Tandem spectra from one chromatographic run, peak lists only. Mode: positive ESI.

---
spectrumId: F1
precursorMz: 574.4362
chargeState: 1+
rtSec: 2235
mz: [95.085,97.101,99.044,102.127,109.101,111.043,123.115,133.085,134.092,155.070,199.170,227.200,228.203,229.210,255.231,256.235,257.238,283.262]
intensity: [5,2,3,14,5,3,2,6,2,2,5,98,36,2,100,38,4,3]

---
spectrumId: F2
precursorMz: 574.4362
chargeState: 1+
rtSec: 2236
mz: [227.201,228.208,229.143,255.281,256.251,462.476,473.448,476.407,511.480,516.538,518.955,529.415,539.513,555.513,556.499,557.476,565.402,566.135]
intensity: [97,41,6,100,52,7,8,6,10,13,26,6,9,14,69,32,22,9]

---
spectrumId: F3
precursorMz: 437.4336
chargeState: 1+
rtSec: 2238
mz: [95.102,109.108,111.115,123.123,125.138,137.111,139.140,151.162,165.214,179.192,191.185,193.185,207.209,235.215,275.288,393.458,401.455,419.445]
intensity: [33,67,37,64,44,47,26,90,49,34,27,66,22,18,18,21,63,100]

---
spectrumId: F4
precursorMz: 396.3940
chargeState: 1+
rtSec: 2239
mz: [109.138,123.140,130.156,192.237,268.303,312.300,322.258,323.364,324.209,336.376,337.364,340.316,350.320,354.381,366.402,368.408,378.402,379.361]
intensity: [7,7,4,5,8,6,5,43,7,19,11,5,10,27,7,27,100,18]

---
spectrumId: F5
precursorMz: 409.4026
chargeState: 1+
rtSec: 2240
mz: [95.085,97.101,107.085,109.101,111.116,123.117,125.132,127.111,135.117,137.132,149.132,151.148,163.148,165.164,177.163,191.179,205.194,391.392]
intensity: [46,56,11,100,56,93,27,11,12,54,20,61,15,25,12,18,13,16]

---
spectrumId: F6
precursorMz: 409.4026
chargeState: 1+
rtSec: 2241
mz: [97.115,111.107,123.105,125.128,137.128,139.125,151.171,165.147,191.247,193.161,249.218,267.262,349.338,353.334,365.389,373.378,391.403,392.222]
intensity: [6,7,13,9,7,4,19,10,5,9,4,5,6,4,5,20,100,5]

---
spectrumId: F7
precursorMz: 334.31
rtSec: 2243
mz: [111.067,113.111,115.137,121.089,123.086,149.172,169.063,208.204,257.096,264.251,274.174,276.254,288.347,291.299,292.352,306.265,316.371,317.237]
intensity: [9,6,16,10,9,8,14,14,5,13,7,14,10,8,6,5,100,26]

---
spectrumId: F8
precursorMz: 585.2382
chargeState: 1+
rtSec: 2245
mz: [211.132,340.024,419.234,441.330,442.356,455.082,475.317,528.410,529.329,565.777,566.397,567.526,568.214]
intensity: [30,14,3,3,4,1,6,1,8,1,4,32,100]

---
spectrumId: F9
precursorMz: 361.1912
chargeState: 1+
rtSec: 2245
mz: [135.080,175.111,249.067,305.129,361.192]
intensity: [1,2,20,77,100]

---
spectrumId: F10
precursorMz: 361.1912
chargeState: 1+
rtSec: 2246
mz: [135.066,175.099,249.039,305.139,306.186,343.306]
intensity: [1,4,3,100,1,3]

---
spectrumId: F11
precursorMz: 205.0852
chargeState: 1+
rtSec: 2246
mz: [107.085,109.098,118.860,121.100,129.166,135.080,135.117,149.134,149.936,155.172,159.083,177.091,205.086]
intensity: [39,31,36,61,31,48,100,57,40,35,30,53,76]

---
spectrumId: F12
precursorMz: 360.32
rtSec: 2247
mz: [180.005,243.230,249.068,305.129,342.311,360.323]
intensity: [1,1,2,16,1,100]

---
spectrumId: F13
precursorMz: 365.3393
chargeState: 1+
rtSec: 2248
mz: [95.085,97.101,109.101,111.116,113.059,123.080,123.117,127.075,137.096,137.132,151.111,151.148,155.106,165.164,179.143,179.179,347.330,365.340]
intensity: [51,28,80,28,100,33,82,36,40,72,27,66,44,32,28,27,38,64]

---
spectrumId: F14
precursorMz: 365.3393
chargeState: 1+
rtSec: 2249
mz: [137.115,165.184,169.162,179.151,183.172,197.164,211.188,225.198,239.189,253.268,267.218,281.299,291.325,295.209,309.288,319.354,329.358,347.361]
intensity: [10,9,11,9,11,15,16,21,20,18,22,26,11,17,17,30,11,100]

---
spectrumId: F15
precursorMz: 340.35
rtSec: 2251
mz: [136.144,150.141,157.138,199.257,213.206,214.209,227.283,228.244,241.222,242.295,256.234,269.299,284.307,303.324,304.344,305.314,322.308,323.331]
intensity: [2,2,2,2,2,1,2,2,2,2,2,2,2,4,9,48,16,100]

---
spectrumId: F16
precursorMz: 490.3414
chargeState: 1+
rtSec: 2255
mz: [207.176,377.139,378.213,427.376,433.306,434.271,435.146,444.466,445.339,448.536,455.331,458.439,471.665,472.451,473.408]
intensity: [1,3,7,2,20,100,2,2,2,1,1,1,2,18,11]

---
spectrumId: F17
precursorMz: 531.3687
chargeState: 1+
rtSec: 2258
mz: [151.086,227.174,353.245,356.915,401.252,403.290,419.299,430.172,467.315,471.468,473.540,475.294,485.442,487.477,495.475,512.562,513.422,522.976]
intensity: [9,17,7,8,8,16,11,7,7,17,14,99,24,7,17,9,100,8]

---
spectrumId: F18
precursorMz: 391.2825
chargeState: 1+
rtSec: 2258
mz: [71.101,113.113,123.141,137.066,149.006,167.031,181.206,205.241,233.215,247.161,261.126,279.151,289.153,333.346,335.281,345.342,355.337,373.325]
intensity: [15,30,2,2,100,20,1,2,1,1,14,90,1,3,4,1,1,15]

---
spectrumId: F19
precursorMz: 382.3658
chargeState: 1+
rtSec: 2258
mz: [95.085,97.101,99.044,109.101,111.117,113.060,123.117,270.316,284.331,310.309,312.326,322.345,323.330,336.361,340.356,352.357,354.372,364.358]
intensity: [4,3,3,3,2,2,2,2,24,2,3,2,100,3,9,2,29,22]

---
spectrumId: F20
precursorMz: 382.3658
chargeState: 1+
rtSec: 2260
mz: [97.136,123.148,268.250,272.277,298.195,310.330,323.384,324.380,326.332,327.252,335.359,337.391,340.405,346.350,354.395,355.115,364.385,365.409]
intensity: [1,1,1,1,2,12,34,2,3,2,2,6,14,4,100,5,54,8]

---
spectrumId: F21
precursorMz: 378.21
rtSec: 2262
mz: [99.127,111.140,113.107,115.158,137.137,141.059,150.195,179.162,280.304,292.286,304.057,321.226,322.220,333.406,346.420,360.388,361.301,363.353]
intensity: [14,10,11,16,12,11,10,10,13,13,9,14,50,17,15,100,49,44]

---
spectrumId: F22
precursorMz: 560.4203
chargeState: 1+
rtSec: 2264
mz: [335.408,419.462,420.215,430.281,447.464,473.359,474.429,476.443,499.356,500.566,502.402,503.511,504.383,515.385,517.469,541.513,542.415,543.457]
intensity: [4,4,4,4,4,100,6,16,13,17,11,8,22,10,7,25,44,30]

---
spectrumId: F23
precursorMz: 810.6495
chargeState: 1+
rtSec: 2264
mz: [95.085,109.101,110.021,119.085,120.966,184.073,207.998,265.250,312.326,338.341,339.289,361.193,417.255,495.116,603.533,625.516,643.084,716.813]
intensity: [6,4,5,4,17,92,100,5,17,8,6,7,9,3,34,30,4,3]

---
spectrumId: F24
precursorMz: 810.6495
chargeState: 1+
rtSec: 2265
mz: [207.953,312.381,361.232,417.252,473.303,499.384,603.623,625.557,712.562,723.570,792.781,793.560]
intensity: [2,2,4,14,100,13,2,13,1,2,2,2]

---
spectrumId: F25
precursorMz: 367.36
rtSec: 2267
mz: [97.112,109.104,125.160,149.143,151.170,153.182,163.181,165.202,191.180,227.262,255.230,269.231,283.263,311.338,325.394,331.394,349.395,350.424]
intensity: [7,6,7,8,6,5,5,5,12,6,7,6,10,11,5,33,100,7]

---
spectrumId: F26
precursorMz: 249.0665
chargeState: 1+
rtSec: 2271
mz: [123.090,133.083,135.101,136.104,137.170,151.158,154.996,165.113,175.198,179.176,192.236,203.171,207.254,219.029,221.069,230.192,231.197,231.986]
intensity: [40,11,7,9,6,23,11,53,62,4,14,7,10,8,29,7,100,8]

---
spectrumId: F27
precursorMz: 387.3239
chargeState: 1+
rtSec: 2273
mz: [135.080,149.059,149.096,173.096,175.111,177.091,187.111,201.127,215.143,219.138,275.083,331.145,387.325]
intensity: [1,2,1,31,2,4,1,100,1,7,1,6,63]

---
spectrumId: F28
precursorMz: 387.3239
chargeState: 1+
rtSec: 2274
mz: [149.069,173.068,177.178,189.104,201.096,203.205,219.187,243.219,261.193,331.143,352.365,369.334,370.312]
intensity: [1,8,1,1,100,1,8,1,1,8,2,7,12]

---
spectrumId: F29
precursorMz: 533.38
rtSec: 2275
mz: [298.815,375.207,417.462,421.283,431.429,445.464,459.468,473.489,474.379,475.480,477.439,487.477,491.679,497.600,503.422,514.441,515.500,516.538]
intensity: [3,3,6,3,8,5,12,100,61,22,9,3,4,8,3,4,79,12]

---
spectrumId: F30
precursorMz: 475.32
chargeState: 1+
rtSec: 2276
mz: [95.085,103.011,109.101,115.847,123.116,163.150,282.696,305.130,306.133,307.136,351.720,361.192,362.195,363.198,371.321,418.258,419.261,475.325]
intensity: [2,1,1,1,2,1,1,2,8,6,1,10,64,100,1,17,61,15]

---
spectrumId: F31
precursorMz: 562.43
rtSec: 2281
mz: [329.024,407.084,467.099,474.514,475.449,476.388,504.498,505.432,506.458,507.522,516.651,526.568,527.352,535.458,543.543,544.565,545.475,553.733]
intensity: [14,13,71,8,15,8,9,8,15,6,8,6,9,5,24,100,27,12]

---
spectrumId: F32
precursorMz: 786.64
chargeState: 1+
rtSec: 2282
mz: [184.119,309.283,314.355,361.232,362.303,417.307,418.304,419.290,449.336,472.729,473.370,474.358,475.354,601.648,674.759,768.787,769.606,777.753]
intensity: [3,2,53,2,2,6,10,6,1,2,33,100,70,22,1,3,3,4]

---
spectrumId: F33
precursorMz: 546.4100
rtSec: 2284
mz: [308.206,420.409,433.406,434.339,462.507,472.315,473.382,487.491,488.480,489.570,490.388,500.560,501.339,510.489,511.429,527.604,528.536,529.453]
intensity: [35,5,5,6,9,7,62,5,5,10,35,9,11,12,6,11,92,100]

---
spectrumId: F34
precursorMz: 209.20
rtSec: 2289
mz: [123.145,139.168,149.047,149.842,151.119,152.942,154.070,167.022,191.073]
intensity: [2,7,89,1,5,4,1,50,100]

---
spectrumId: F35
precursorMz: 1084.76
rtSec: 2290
mz: [227.166,255.209,271.327,283.338,299.331,331.251,359.331,387.322,469.384,487.425,515.455,531.455,559.494,813.725,841.714,857.579,1066.749,1067.815]
intensity: [43,100,2,4,3,1,3,3,1,2,2,2,1,1,1,1,3,18]

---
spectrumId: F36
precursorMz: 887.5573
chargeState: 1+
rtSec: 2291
mz: [184.074,220.937,227.201,283.018,285.022,309.277,321.791,341.303,348.070,366.779,395.467,451.989,485.204,503.216,509.203,527.216,605.548,627.526]
intensity: [5,3,6,100,4,8,4,16,4,3,3,3,7,5,7,6,21,10]

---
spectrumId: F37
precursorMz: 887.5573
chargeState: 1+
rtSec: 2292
mz: [269.301,283.117,341.272,343.333,485.376,509.216,605.668,621.274,627.659,702.794,756.044,801.774,827.695,828.640,839.201,857.531,869.677,870.613]
intensity: [3,17,5,3,6,8,10,4,100,7,4,4,2,3,3,3,9,6]

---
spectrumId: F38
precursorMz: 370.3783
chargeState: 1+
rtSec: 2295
mz: [97.101,109.101,277.025,284.330,296.292,299.164,310.312,310.345,314.187,324.326,325.329,326.343,328.356,340.356,342.300,342.373,352.357,355.227]
intensity: [3,3,3,9,2,3,6,4,51,21,16,3,7,7,10,6,100,7]

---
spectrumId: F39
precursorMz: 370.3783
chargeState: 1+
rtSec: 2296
mz: [131.100,240.287,284.356,296.287,310.353,314.179,315.181,325.405,326.381,328.408,334.222,335.235,342.369,343.358,352.382,353.287,355.150,370.375]
intensity: [1,1,2,9,6,31,5,6,2,2,1,2,17,2,100,11,5,39]

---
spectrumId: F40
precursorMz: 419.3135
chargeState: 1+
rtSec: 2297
mz: [71.055,127.085,149.006,167.028,181.169,191.172,261.111,275.097,279.215,289.161,293.219,307.242,335.287,361.431,362.418,363.187,401.354,402.287]
intensity: [8,73,32,6,6,2,12,100,4,10,41,6,3,3,2,12,29,3]

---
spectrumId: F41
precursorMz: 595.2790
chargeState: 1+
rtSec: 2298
mz: [239.230,283.121,311.313,322.013,483.304,501.661,519.419,521.497,535.422,537.453,539.364,540.257,553.470,559.579,563.015,576.517,577.555,578.252]
intensity: [33,2,2,37,1,1,1,2,3,4,31,1,2,1,1,8,27,100]

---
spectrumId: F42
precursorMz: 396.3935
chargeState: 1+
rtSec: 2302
mz: [123.135,267.050,268.250,282.277,284.312,298.315,310.293,323.369,336.386,337.410,338.327,340.308,350.330,351.416,354.376,360.402,378.353,379.321]
intensity: [5,4,4,5,14,7,4,29,10,9,7,10,8,5,20,13,100,13]

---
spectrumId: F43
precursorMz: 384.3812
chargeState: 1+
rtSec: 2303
mz: [146.074,298.344,323.345,324.372,338.364,342.321,349.412,354.362,356.335,366.361,367.362]
intensity: [12,3,100,2,4,1,1,1,2,32,12]

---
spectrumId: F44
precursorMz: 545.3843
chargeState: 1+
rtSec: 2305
mz: [292.276,415.296,419.396,432.435,433.376,457.464,471.498,482.537,487.557,488.413,489.324,489.926,499.344,500.360,509.531,510.394,527.415,528.508]
intensity: [3,5,5,9,8,5,9,5,11,21,100,7,7,48,7,3,80,7]

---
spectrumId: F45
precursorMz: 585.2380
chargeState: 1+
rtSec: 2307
mz: [211.191,340.087,419.276,441.468,475.446,529.333,566.301,567.633,568.267,569.244]
intensity: [30,20,2,1,3,5,5,32,100,1]

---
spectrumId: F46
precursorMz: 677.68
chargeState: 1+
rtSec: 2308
mz: [119.095,121.066,141.100,145.122,183.129,184.073,201.091,222.004,324.082,395.268,424.887,449.338,471.707,549.924,649.974,656.658]
intensity: [5,6,5,6,7,100,13,6,6,87,6,6,6,7,6,7]

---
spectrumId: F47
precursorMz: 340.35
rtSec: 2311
mz: [81.078,111.051,112.115,136.127,142.132,213.180,221.206,227.277,241.271,256.226,269.289,270.293,284.303,303.364,304.369,305.354,322.340,323.354]
intensity: [2,2,2,2,2,2,1,2,3,4,2,3,5,3,6,49,13,100]

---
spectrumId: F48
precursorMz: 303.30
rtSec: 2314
mz: [95.105,109.121,121.139,123.122,135.132,137.146,149.150,151.136,163.156,177.204,191.197,193.238,205.184,207.238,219.207,221.263,233.222,247.254]
intensity: [38,30,46,27,91,21,100,15,73,65,43,17,39,27,41,30,39,47]

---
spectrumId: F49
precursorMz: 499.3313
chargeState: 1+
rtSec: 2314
mz: [387.207,443.270,499.332]
intensity: [18,100,16]

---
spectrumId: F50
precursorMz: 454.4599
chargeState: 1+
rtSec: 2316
mz: [123.134,183.156,211.104,239.256,267.255,325.370,378.453,394.255,395.358,399.301,401.394,408.459,409.476,419.363,422.376,426.400,436.401,437.355]
intensity: [2,2,2,3,4,2,2,12,3,2,2,2,3,5,6,2,31,100]

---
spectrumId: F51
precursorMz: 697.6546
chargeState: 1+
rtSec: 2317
mz: [227.221,255.268,283.336,323.393,339.945,360.273,384.463,565.557,586.432,599.568,623.491,637.448,638.605,639.538,662.640,679.530,680.388,681.278]
intensity: [17,19,18,51,24,14,63,11,10,13,14,32,16,11,11,50,100,11]

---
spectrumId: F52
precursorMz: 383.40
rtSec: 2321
mz: [155.096,170.204,247.223,263.310,270.320,271.315,311.351,323.347,324.398,327.061,337.347,338.401,341.342,347.371,355.340,365.363,366.410,374.386]
intensity: [7,5,8,5,13,4,11,16,9,12,6,28,8,6,58,100,10,4]

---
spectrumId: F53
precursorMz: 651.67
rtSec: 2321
mz: [91.054,93.069,95.085,109.100,119.085,131.086,159.117,184.073,201.163,340.004,483.194,539.254,595.317,595.467]
intensity: [1,1,3,1,2,1,1,1,1,1,7,100,98,1]

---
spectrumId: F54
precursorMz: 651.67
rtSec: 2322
mz: [312.376,313.348,314.340,339.380,340.417,341.354,539.307,540.361,593.512,595.358,596.403,633.588,634.668]
intensity: [14,27,13,4,3,1,12,2,1,100,27,3,1]

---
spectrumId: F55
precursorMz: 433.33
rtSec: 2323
mz: [85.071,127.089,141.098,149.079,167.050,275.095,279.182,289.112,293.118,307.163,321.122,335.339,375.427,376.238,377.192,397.370,415.370,416.270]
intensity: [27,39,37,6,7,30,3,30,57,38,4,3,8,4,100,3,29,4]

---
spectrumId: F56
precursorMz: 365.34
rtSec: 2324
mz: [95.085,97.101,109.101,111.116,113.059,121.101,123.117,137.096,137.132,151.148,155.107,165.164,179.143,183.138,197.153,329.319,347.330,365.339]
intensity: [14,7,21,10,9,5,22,5,14,16,8,9,6,5,6,5,17,100]

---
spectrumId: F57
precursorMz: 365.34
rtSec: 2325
mz: [109.118,123.097,165.170,179.166,197.196,211.223,221.206,225.205,239.240,253.287,267.274,281.244,291.234,295.219,309.171,319.369,329.361,347.311]
intensity: [8,8,7,8,7,8,8,9,11,9,9,12,7,8,14,14,10,100]

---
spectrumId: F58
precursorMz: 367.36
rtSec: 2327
mz: [111.104,123.161,125.105,151.106,185.135,191.227,199.130,213.111,227.168,241.219,255.193,283.255,293.272,297.262,307.287,309.273,311.262,349.324]
intensity: [7,7,5,3,4,4,5,6,7,6,7,10,4,11,5,4,15,100]

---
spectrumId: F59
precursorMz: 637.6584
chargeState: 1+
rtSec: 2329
mz: [163.075,179.106,194.163,393.086,401.186,402.190,403.193,430.221,457.247,458.253,459.254,469.174,507.268,524.258,525.195,525.291,563.327,581.243]
intensity: [16,9,5,18,14,41,43,7,7,43,56,7,7,8,36,10,6,100]

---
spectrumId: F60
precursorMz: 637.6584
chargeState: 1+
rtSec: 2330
mz: [312.356,326.369,431.119,458.345,459.289,507.347,515.529,525.289,526.294,563.288,577.449,580.547,581.386,582.298,619.501,620.677,628.930,629.578]
intensity: [9,85,1,3,5,2,2,4,2,4,2,8,100,14,14,4,9,2]

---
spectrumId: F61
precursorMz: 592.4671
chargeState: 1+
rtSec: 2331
mz: [184.111,405.385,462.414,488.393,515.720,531.352,532.565,533.568,534.615,535.709,536.417,546.513,547.730,548.522,556.638,573.625,574.654,575.469]
intensity: [10,5,6,6,5,11,20,11,8,12,27,5,6,5,13,16,100,31]

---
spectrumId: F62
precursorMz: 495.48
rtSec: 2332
mz: [208.191,309.253,383.294,395.346,407.405,422.514,423.424,435.430,437.407,439.173,440.246,448.459,449.537,459.359,467.510,477.408,478.472,480.395]
intensity: [3,4,4,3,4,3,3,8,7,41,6,100,10,9,3,72,75,5]

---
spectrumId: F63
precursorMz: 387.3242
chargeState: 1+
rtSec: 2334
mz: [149.104,173.036,187.169,201.121,203.210,217.146,219.085,243.125,331.180,352.423,369.365,370.301,387.328]
intensity: [2,10,1,100,1,1,9,4,5,2,6,8,78]

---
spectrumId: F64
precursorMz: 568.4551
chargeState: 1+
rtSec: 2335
mz: [102.091,104.107,123.117,213.185,241.143,311.294,328.320,368.352,394.367,568.456]
intensity: [1,3,18,1,1,9,4,100,5,32]

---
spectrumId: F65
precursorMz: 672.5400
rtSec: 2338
mz: [363.286,475.415,476.403,500.456,501.462,518.503,527.499,556.522,560.432,561.426,597.719,598.560,612.527,613.542,614.634,654.541,655.573,657.602]
intensity: [3,32,4,3,6,2,1,2,100,5,2,2,19,4,1,3,2,4]

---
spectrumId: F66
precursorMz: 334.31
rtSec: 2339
mz: [109.033,125.097,151.096,159.059,194.096,212.212,234.114,263.182,264.110,276.145,278.251,279.108,290.313,306.325,308.296,316.280,317.346,326.256]
intensity: [23,7,8,9,11,7,7,9,13,7,32,10,10,8,9,100,53,10]

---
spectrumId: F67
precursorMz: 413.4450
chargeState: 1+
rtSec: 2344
mz: [111.138,203.128,217.060,245.230,267.305,287.281,301.211,338.906,353.349,357.329,358.186,368.425,371.391,377.421,378.437,381.428,395.320,396.379]
intensity: [7,9,9,24,5,17,18,5,15,33,5,8,6,6,5,6,100,35]

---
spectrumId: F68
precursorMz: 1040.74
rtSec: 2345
mz: [227.190,255.234,256.015,271.262,283.238,299.278,311.333,359.335,387.399,487.397,515.391,531.425,575.557,769.706,797.641,1022.050,1023.165,1023.928]
intensity: [56,100,1,1,4,3,1,3,3,2,3,2,1,1,1,2,3,13]

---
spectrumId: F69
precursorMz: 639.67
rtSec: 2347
mz: [314.341,326.380,369.313,507.560,527.303,551.889,565.584,579.601,581.463,582.527,583.359,584.475,597.612,604.531,605.567,619.472,621.583,622.641]
intensity: [43,57,8,9,15,8,11,27,15,15,100,12,8,15,9,9,74,24]

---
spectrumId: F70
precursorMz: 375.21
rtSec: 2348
mz: [123.103,125.137,135.091,149.066,151.154,163.209,165.126,207.148,221.190,231.268,263.183,273.298,277.316,293.289,319.182,320.170,357.327,358.316]
intensity: [4,2,2,2,5,1,5,2,2,2,4,1,2,3,100,9,17,6]

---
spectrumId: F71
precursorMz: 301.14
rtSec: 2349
mz: [109.059,119.088,123.135,139.166,157.126,168.967,175.085,183.215,189.163,195.055,217.234,243.193,246.240,259.196,283.208,284.353,287.929,290.996]
intensity: [6,8,11,6,8,12,14,6,22,9,16,18,9,8,100,31,7,8]

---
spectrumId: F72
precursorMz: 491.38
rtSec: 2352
mz: [109.140,123.165,165.136,179.201,191.117,253.162,270.305,305.326,321.205,417.398,431.340,433.426,435.219,445.352,455.482,472.531,473.428,474.309]
intensity: [3,5,4,2,3,3,3,2,3,3,10,9,14,5,10,3,100,5]

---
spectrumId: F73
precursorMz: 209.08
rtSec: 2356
mz: [113.108,125.107,135.093,137.123,149.048,151.193,153.165,163.156,167.043,167.790,191.085]
intensity: [2,2,3,3,73,3,3,3,46,1,100]

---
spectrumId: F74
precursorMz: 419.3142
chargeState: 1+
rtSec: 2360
mz: [85.098,123.070,127.096,149.015,167.085,181.092,191.211,261.056,273.289,275.120,279.255,289.103,293.163,307.277,335.370,363.251,383.272,401.364]
intensity: [23,3,64,25,2,3,3,13,2,100,4,13,26,4,2,8,2,22]

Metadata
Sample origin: Homo sapiens
Instrument: LTQ Orbitrap Velos
Method: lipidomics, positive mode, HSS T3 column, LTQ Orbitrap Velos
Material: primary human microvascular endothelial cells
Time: 24 h
Treatment: mock infection
Extract: MPLEx chloroform phase (lipids)
Title: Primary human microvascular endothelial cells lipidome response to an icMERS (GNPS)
